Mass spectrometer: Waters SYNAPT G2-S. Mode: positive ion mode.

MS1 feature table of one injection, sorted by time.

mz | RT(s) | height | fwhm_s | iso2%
936.558 | 420 | 6.2e2 | 14 | -
1039.390 | 421 | 6.3e2 | 13 | -
1050.346 | 422 | 7.1e2 | 16 | -
1170.700 | 422 | 6.4e2 | 13 | -
982.339 | 422 | 6.3e2 | 9 | -
1100.589 | 423 | 8.2e2 | 9 | -
1169.392 | 425 | 6.2e2 | 12 | -
1170.571 | 426 | 3.2e3 | 6 | -
144.992 | 427 | 7.1e2 | 29 | -
1039.170 | 428 | 8.4e2 | 6 | -
1181.845 | 428 | 5.9e2 | 8 | -
1100.419 | 428 | 4.7e2 | 5 | -
1097.592 | 430 | 7.1e2 | 4 | -
1101.245 | 430 | 6.5e2 | 10 | -
1181.817 | 430 | 5.9e2 | 8 | -
1169.949 | 430 | 3.6e2 | 8 | -
1100.365 | 431 | 8.3e2 | 8 | -
1181.769 | 432 | 8.5e2 | 4 | -
982.256 | 432 | 7.1e2 | 17 | -
423.234 | 433 | 8.1e2 | 9 | -
1118.191 | 434 | 4.3e2 | 8 | -
1101.127 | 435 | 5.0e2 | 10 | -
275.091 | 436 | 5.5e2 | 29 | -
451.123 | 437 | 3.6e2 | 12 | -
293.172 | 437 | 3.1e2 | 11 | -
444.146 | 437 | 3.1e2 | 10 | -
179.143 | 438 | 3.9e3 | 8 | -
368.150 | 438 | 2.3e3 | 9 | -
384.114 | 438 | 1.6e3 | 7 | -
194.117 | 439 | 3.2e2 | 14 | -
357.206 | 440 | 9.8e2 | 6 | -
390.131 | 440 | 7.6e2 | 9 | -
350.254 | 444 | 1.0e3 | 24 | -
439.194 | 444 | 3.4e2 | 9 | -
348.327 | 448 | 4.0e2 | 6 | -
219.139 | 449 | 4.5e2 | 9 | -
337.202 | 449 | 3.7e2 | 7 | -
329.316 | 450 | 2.4e3 | 3 | -
337.234 | 451 | 6.7e2 | 6 | -
186.185 | 451 | 2.9e2 | 12 | -
